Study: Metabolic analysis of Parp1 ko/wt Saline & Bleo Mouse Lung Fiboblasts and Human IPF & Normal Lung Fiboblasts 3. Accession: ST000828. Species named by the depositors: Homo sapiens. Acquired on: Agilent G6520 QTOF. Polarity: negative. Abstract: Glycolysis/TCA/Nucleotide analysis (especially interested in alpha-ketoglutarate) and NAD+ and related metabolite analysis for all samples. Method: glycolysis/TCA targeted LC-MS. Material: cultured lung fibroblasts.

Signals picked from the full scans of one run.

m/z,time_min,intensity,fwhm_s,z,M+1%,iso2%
332.910,23.10,9.5e2,10,-,-,-
193.052,23.12,8.5e2,36,-,-,-
152.939,23.12,6.8e2,6,-,-,-
310.899,23.12,6.0e2,33,-,-,-
248.043,23.12,5.9e2,33,-,-,-
856.978,23.17,7.9e2,129,-,-,-
155.947,23.18,1.2e3,24,-,-,-
263.047,23.18,5.9e2,20,-,-,-
284.267,23.20,7.3e2,57,-,-,-
306.075,23.22,1.3e3,47,-,-,-
248.969,23.22,1.1e3,22,-,-,-
287.911,23.22,6.8e2,39,-,-,-
305.020,23.23,8.3e2,7,-,-,-
270.937,23.23,7.1e2,11,-,-,-
1008.000,23.23,7.0e2,92,-,-,-
121.033,23.23,6.9e2,48,-,-,-
1177.236,23.23,6.3e2,149,-,-,-
882.023,23.23,6.1e2,24,-,-,-
134.894,23.25,7.6e2,11,-,-,-
261.057,23.27,1.6e3,80,-,-,-
176.044,23.27,1.2e3,46,-,-,-
234.921,23.27,1.1e3,21,-,-,-
581.955,23.27,7.8e2,25,-,-,-
208.072,23.27,6.5e2,31,-,-,-
261.059,23.28,1.2e3,16,-,-,-
171.102,23.28,6.2e2,32,-,-,-
982.401,23.30,5.8e2,8,-,-,-
191.018,23.32,1.0e3,57,-,-,-
194.943,23.32,7.4e2,4,-,-,-
186.974,23.32,6.3e2,38,-,-,-
709.941,23.32,5.9e2,29,-,-,-
264.952,23.33,1.0e3,18,-,-,-
248.883,23.33,7.3e2,15,-,-,-
305.024,23.33,6.1e2,6,-,-,-
246.889,23.37,1.1e3,43,-,-,-
310.901,23.37,7.0e2,13,-,-,-
227.202,23.38,6.1e2,37,-,-,-
487.286,23.38,5.9e2,60,-,-,-
173.077,23.38,5.7e2,23,-,-,-
156.945,23.42,9.3e2,60,-,-,-
299.005,23.42,6.0e2,20,-,-,-
274.050,23.42,5.8e2,12,-,-,-
233.921,23.45,1.1e3,12,-,-,-
338.990,23.45,7.7e2,10,-,-,-
134.894,23.45,7.5e2,13,-,-,-
176.046,23.47,9.3e2,13,-,-,-
984.001,23.48,1.1e3,14,-,-,-
276.932,23.48,8.4e2,36,-,-,-
909.055,23.48,7.3e2,110,-,-,-
194.939,23.52,5.7e2,7,-,-,-
194.905,23.53,6.4e2,12,-,-,-
261.057,23.55,1.4e3,83,-,-,-
249.036,23.57,1.6e3,35,-,-,-
155.945,23.57,1.1e3,34,-,-,-
186.970,23.57,6.1e2,15,-,-,-
263.049,23.57,6.0e2,27,-,-,-
827.983,23.60,1.3e3,36,-,-,-
299.002,23.60,1.0e3,11,-,-,-
192.955,23.60,9.1e2,25,-,-,-
1032.012,23.62,6.9e2,8,-,-,-
709.938,23.62,6.5e2,42,-,-,-
223.020,23.62,5.8e2,22,-,-,-
177.037,23.62,5.8e2,8,-,-,-
285.099,23.63,1.4e3,68,-,-,-
314.909,23.63,8.5e2,9,-,-,-
208.069,23.63,7.7e2,12,-,-,-
234.920,23.65,1.1e3,17,-,-,-
984.015,23.65,9.9e2,6,-,-,-
119.135,23.67,1.2e3,6,-,-,-
255.821,23.67,6.2e2,81,-,-,-
332.911,23.68,9.4e2,19,-,-,-
156.946,23.68,7.4e2,14,-,-,-
270.933,23.72,7.2e2,28,-,-,-
248.881,23.72,7.2e2,15,-,-,-
335.897,23.72,5.9e2,13,-,-,-
230.916,23.75,6.2e2,40,-,-,-
170.907,23.75,5.8e2,8,-,-,-
285.045,23.77,7.9e2,15,-,-,-
176.045,23.77,7.5e2,8,-,-,-
260.919,23.77,6.7e2,11,-,-,-
440.868,23.77,6.3e2,20,-,-,-
156.988,23.78,6.5e2,11,-,-,-
132.937,23.80,1.1e3,31,-,-,-
1005.970,23.80,9.0e2,151,-,-,-
248.885,23.80,6.4e2,15,-,-,-
116.968,23.82,1.0e3,14,-,-,-
241.216,23.82,7.7e2,50,-,-,-
209.931,23.82,6.8e2,7,-,-,-
292.891,23.83,1.3e3,60,-,-,-
192.958,23.85,9.3e2,17,-,-,-
152.937,23.88,7.1e2,60,-,-,-
329.921,23.88,6.2e2,32,-,-,-
234.924,23.90,9.3e2,15,-,-,-
214.913,23.90,7.1e2,55,-,-,-
119.134,23.93,1.1e3,14,-,-,-
311.909,23.93,6.8e2,18,-,-,-
299.000,23.93,5.8e2,7,-,-,-
177.040,23.95,6.9e2,9,-,-,-
313.908,23.95,6.1e2,39,-,-,-
194.903,23.95,6.0e2,12,-,-,-
